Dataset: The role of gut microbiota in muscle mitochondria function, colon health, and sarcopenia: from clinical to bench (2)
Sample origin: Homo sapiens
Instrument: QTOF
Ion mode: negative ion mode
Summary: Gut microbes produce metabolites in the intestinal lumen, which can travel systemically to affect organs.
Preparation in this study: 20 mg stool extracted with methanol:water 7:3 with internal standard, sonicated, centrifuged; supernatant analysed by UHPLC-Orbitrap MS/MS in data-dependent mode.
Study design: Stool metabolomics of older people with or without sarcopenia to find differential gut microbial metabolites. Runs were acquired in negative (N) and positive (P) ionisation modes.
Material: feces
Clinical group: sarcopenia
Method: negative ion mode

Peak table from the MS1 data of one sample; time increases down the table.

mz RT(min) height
119.018 2.97 4.1e2
201.077 2.98 8.0e2
181.839 2.98 3.1e2
223.845 2.99 5.7e2
198.907 2.99 3.6e2
955.968 3.00 2.8e2
243.171 3.01 4.7e2
327.954 3.02 3.5e2
983.990 3.02 3.1e2
303.032 3.03 9.5e2
241.041 3.03 7.4e2
82.071 3.03 6.0e2
160.040 3.03 5.3e2
344.046 3.03 4.3e2
403.935 3.03 4.2e2
325.957 3.03 4.1e2
193.816 3.03 3.7e2
203.093 3.03 3.6e2
136.071 3.03 3.5e2
130.944 3.03 3.1e2
268.059 3.04 1.2e3
347.917 3.04 8.5e2
157.863 3.04 3.2e2
344.182 3.05 4.7e2
203.832 3.05 4.2e2
437.108 3.06 3.6e2
244.029 3.06 2.9e2
243.124 3.07 3.9e2
363.117 3.07 5.2e2
185.108 3.07 3.8e2
166.866 3.07 3.2e2
245.034 3.08 7.4e2
97.066 3.08 5.9e2
181.050 3.08 4.8e2
116.050 3.08 4.4e2
169.048 3.08 3.8e2
209.046 3.09 5.9e2
955.970 3.10 2.9e2
311.881 3.12 1.2e3
313.878 3.12 1.1e3
107.051 3.12 1.0e3
201.113 3.12 8.0e2
397.186 3.12 6.8e2
359.077 3.12 5.1e2
315.876 3.12 3.9e2
187.098 3.12 3.8e2
245.895 3.12 2.5e2
426.155 3.14 5.4e2
99.082 3.14 3.7e2
256.821 3.14 3.1e2
291.989 3.16 3.4e2
210.900 3.16 2.8e2
375.130 3.17 1.1e3
255.087 3.17 9.8e2
411.106 3.17 8.3e2
438.126 3.17 7.9e2
413.104 3.17 3.6e2
514.892 3.17 3.0e2
115.041 3.17 2.4e2
217.851 3.17 3.6e2
184.885 3.17 3.2e2
220.061 3.18 5.5e2
516.212 3.19 5.8e2
198.907 3.19 3.6e2
241.118 3.20 7.3e2
243.897 3.21 4.5e2
281.247 3.22 3.7e2
332.123 3.22 2.8e2
186.883 3.22 2.7e2
374.221 3.22 8.6e2
361.092 3.22 6.2e2
357.060 3.22 4.2e2
398.264 3.22 3.8e2
187.098 3.22 3.6e2
315.087 3.22 3.3e2
236.056 3.23 5.4e2
313.071 3.23 3.5e2
281.105 3.24 4.8e2
405.120 3.24 4.7e2
159.066 3.24 3.7e2
269.914 3.24 3.0e2
129.056 3.24 2.7e2
185.083 3.24 2.6e2
450.006 3.25 7.6e2
412.032 3.25 7.0e2
367.173 3.25 3.5e2
343.129 3.25 3.2e2
275.112 3.26 4.0e2
305.070 3.27 4.2e2
955.968 3.27 3.3e2
357.214 3.27 3.2e2
158.082 3.27 5.3e2
203.092 3.28 6.9e2
137.061 3.28 5.7e2
215.093 3.28 3.9e2
220.847 3.29 3.6e2
201.025 3.29 3.0e2
330.203 3.30 4.9e2
443.150 3.30 3.3e2
300.193 3.32 3.7e2
184.883 3.32 3.6e2
373.985 3.32 5.0e2
398.029 3.32 4.0e2
363.942 3.32 2.8e2
415.994 3.32 2.2e2
222.077 3.33 8.4e2
245.041 3.33 6.3e2
332.938 3.33 6.0e2
289.069 3.33 6.0e2
349.941 3.33 6.0e2
121.066 3.33 6.0e2
393.948 3.33 6.0e2
122.037 3.33 5.6e2
81.035 3.33 4.6e2
351.938 3.33 4.4e2
378.917 3.33 4.3e2
137.024 3.33 3.8e2
409.992 3.33 3.6e2
373.898 3.33 3.2e2
394.926 3.34 9.2e2
391.951 3.34 8.8e2
365.912 3.34 6.2e2
396.923 3.34 5.3e2
158.847 3.34 5.1e2
372.213 3.34 5.0e2
429.915 3.34 4.3e2
166.865 3.34 3.7e2
135.046 3.34 3.4e2
165.020 3.35 9.0e2
225.077 3.35 7.1e2
427.918 3.35 6.2e2
359.112 3.35 5.8e2
121.029 3.36 1.2e3
187.861 3.36 8.4e2
139.040 3.36 7.5e2
93.035 3.36 6.4e2
151.039 3.36 6.2e2
152.036 3.36 4.5e2
106.043 3.36 4.4e2
317.139 3.37 6.1e2
119.948 3.37 2.9e2
311.881 3.37 9.2e2
313.878 3.37 9.1e2
299.112 3.37 6.8e2
257.130 3.37 6.5e2
345.107 3.37 5.9e2
221.046 3.37 5.4e2
146.061 3.37 4.3e2
243.124 3.37 4.2e2
418.150 3.38 6.5e2
983.990 3.38 3.2e2
514.892 3.38 3.1e2
203.129 3.40 4.0e2
362.145 3.41 8.5e2
335.126 3.41 3.8e2
239.060 3.41 8.7e2
131.071 3.43 9.6e2
331.118 3.44 6.9e2
287.092 3.44 4.1e2
203.886 3.44 3.3e2
553.234 3.45 8.3e2
185.038 3.45 5.6e2
197.903 3.45 4.7e2
632.233 3.45 3.9e2
119.947 3.45 3.0e2
239.093 3.46 7.6e2
215.129 3.46 4.1e2
97.961 3.46 3.3e2
271.948 3.46 4.1e2
323.901 3.46 3.3e2
291.988 3.47 3.6e2
256.822 3.47 2.4e2
173.082 3.48 3.4e2
389.997 3.48 3.3e2
269.913 3.49 3.3e2
507.222 3.50 7.1e2
217.850 3.50 4.2e2
832.914 3.51 4.4e2
225.113 3.51 7.4e2
127.077 3.51 3.5e2
172.040 3.52 7.3e2
309.999 3.52 7.0e2
265.106 3.52 6.9e2
367.988 3.52 6.9e2
118.066 3.52 5.3e2
403.964 3.52 5.1e2
369.985 3.52 5.0e2
354.886 3.52 4.8e2
288.019 3.52 4.2e2
332.958 3.52 4.1e2
290.993 3.52 4.1e2
203.129 3.52 3.5e2
128.051 3.53 1.1e3
116.050 3.53 8.6e2
405.962 3.53 4.7e2
363.072 3.53 3.6e2
248.009 3.54 5.8e2
171.066 3.55 3.6e2
229.144 3.56 1.1e3
227.128 3.56 6.5e2
206.082 3.56 4.2e2
215.093 3.56 4.6e2
244.043 3.57 8.1e2
217.024 3.57 4.3e2
229.109 3.57 4.1e2
983.990 3.57 3.2e2
323.901 3.58 8.1e2
279.014 3.58 6.9e2
446.011 3.58 5.3e2
317.113 3.59 3.9e2
348.165 3.59 3.8e2
321.147 3.60 7.3e2
448.008 3.60 5.0e2
487.304 3.61 7.2e2
287.925 3.61 6.3e2
254.103 3.61 6.0e2
89.007 3.61 3.2e2
269.951 3.61 5.7e2
286.174 3.61 5.3e2
198.907 3.61 3.4e2
184.884 3.61 2.8e2
844.385 3.62 1.1e3
121.029 3.62 7.8e2
285.109 3.62 5.1e2
358.198 3.62 3.3e2
247.155 3.63 6.1e2
271.948 3.63 4.4e2
119.947 3.63 3.1e2
217.108 3.64 1.1e3
166.865 3.64 3.1e2
245.895 3.64 3.0e2
333.928 3.65 9.1e2
205.050 3.65 5.5e2
163.076 3.65 4.8e2
367.907 3.66 7.2e2
323.161 3.66 6.3e2
369.904 3.66 6.2e2
197.903 3.66 3.9e2
119.037 3.66 3.8e2
343.083 3.66 2.8e2
165.056 3.66 6.6e2
136.077 3.66 3.5e2
357.122 3.67 3.7e2
243.897 3.68 4.4e2
371.181 3.68 3.9e2
387.970 3.70 3.1e2
232.975 3.70 2.9e2
181.087 3.71 7.9e2
365.972 3.71 6.1e2
263.090 3.71 5.9e2
401.948 3.71 4.2e2
261.134 3.71 4.0e2
115.077 3.72 6.2e2
287.186 3.72 5.4e2
229.107 3.72 3.3e2
184.098 3.72 2.9e2
279.233 3.72 2.8e2
217.851 3.73 5.0e2
253.827 3.73 2.8e2
355.103 3.75 4.0e2
192.958 3.76 6.9e2
311.150 3.76 1.1e3
111.082 3.76 9.6e2
297.946 3.76 6.3e2
333.922 3.76 5.0e2
195.064 3.76 3.8e2
223.843 3.77 6.6e2
320.976 3.77 5.2e2
219.124 3.77 3.4e2
99.082 3.78 6.2e2
347.115 3.78 5.3e2
313.071 3.79 7.1e2
269.081 3.79 3.1e2
315.086 3.81 3.9e2
147.046 3.81 3.6e2
398.218 3.81 5.0e2
166.865 3.81 3.2e2
206.082 3.82 4.9e2
179.118 3.83 3.1e2
328.877 3.83 2.4e2
275.149 3.84 7.8e2
203.129 3.84 5.6e2
145.862 3.84 3.2e2
225.113 3.85 3.7e2
281.248 3.85 3.7e2
390.053 3.86 7.8e2
464.003 3.86 9.9e2
361.222 3.86 9.8e2
462.006 3.86 9.1e2
386.141 3.86 8.5e2
331.121 3.86 7.1e2
399.133 3.86 6.2e2
165.092 3.86 5.5e2
335.943 3.86 4.5e2
268.953 3.86 2.6e2
135.046 3.87 1.0e3
333.946 3.87 7.0e2
231.124 3.87 6.5e2
231.064 3.87 6.2e2
245.058 3.87 5.7e2
373.917 3.87 5.0e2
123.082 3.87 3.9e2
329.029 3.87 2.9e2
627.408 3.88 4.5e2
325.897 3.89 7.3e2
199.097 3.89 5.0e2
119.037 3.89 2.7e2
327.893 3.90 5.5e2
275.150 3.92 4.0e2
285.171 3.92 3.6e2
955.968 3.92 3.5e2
379.057 3.92 3.3e2
145.863 3.92 3.1e2
341.066 3.93 9.9e2
406.077 3.93 8.0e2
404.062 3.93 4.3e2
198.907 3.94 3.7e2
222.833 3.94 3.5e2
1036.993 3.94 3.1e2
514.891 3.94 2.6e2
209.949 3.95 7.9e2
121.066 3.95 7.5e2
283.155 3.95 6.4e2
287.151 3.95 3.2e2
203.886 3.96 3.1e2
107.050 3.96 2.9e2
184.882 3.96 2.7e2
187.007 3.97 1.0e3
287.093 3.98 5.3e2
320.906 4.00 8.0e2
241.049 4.00 7.8e2
314.061 4.00 5.5e2
298.946 4.00 5.4e2
214.030 4.00 5.4e2
220.846 4.00 5.0e2
376.923 4.00 5.0e2
261.161 4.00 4.7e2
276.020 4.00 4.2e2
111.075 4.00 4.2e2
317.035 4.00 3.6e2
238.074 4.00 7.9e2
359.136 4.00 5.5e2
305.150 4.00 4.4e2
181.050 4.00 4.4e2
213.113 4.00 4.2e2
373.151 4.00 3.7e2
335.131 4.00 3.2e2
258.819 4.00 3.0e2
400.171 4.00 2.9e2
415.180 4.01 5.8e2
365.079 4.02 8.4e2
275.177 4.02 4.4e2
137.024 4.02 2.7e2
134.038 4.03 5.5e2
238.035 4.03 5.0e2
178.027 4.03 4.2e2
285.170 4.03 3.3e2
319.165 4.04 4.5e2
241.107 4.05 3.0e2
224.092 4.05 4.1e2
265.046 4.06 9.9e2
129.055 4.06 5.0e2
347.104 4.06 4.8e2
468.105 4.06 3.8e2
407.124 4.07 1.2e3
421.103 4.07 1.1e3
236.056 4.07 1.1e3
190.051 4.07 1.0e3
142.066 4.07 8.7e2
409.140 4.07 7.8e2
363.097 4.07 7.4e2
437.099 4.07 7.4e2
218.045 4.07 7.2e2
328.042 4.07 6.8e2
405.108 4.07 6.5e2
234.041 4.07 5.6e2
439.112 4.07 5.2e2
286.070 4.07 5.2e2
160.040 4.07 4.8e2
172.041 4.07 4.5e2
131.038 4.07 4.0e2
186.056 4.08 1.1e3
132.046 4.08 1.0e3
191.046 4.08 7.5e2
289.043 4.08 7.2e2
324.015 4.08 6.4e2
262.024 4.08 5.8e2
377.113 4.08 4.3e2
365.113 4.08 3.9e2
203.046 4.08 3.8e2
452.108 4.08 3.8e2
362.055 4.09 3.6e2
364.908 4.09 3.0e2
269.082 4.10 1.1e3
271.097 4.10 3.6e2
592.202 4.10 8.0e2
245.139 4.10 7.0e2
315.086 4.11 3.0e2
243.124 4.12 3.5e2
199.097 4.13 2.8e2
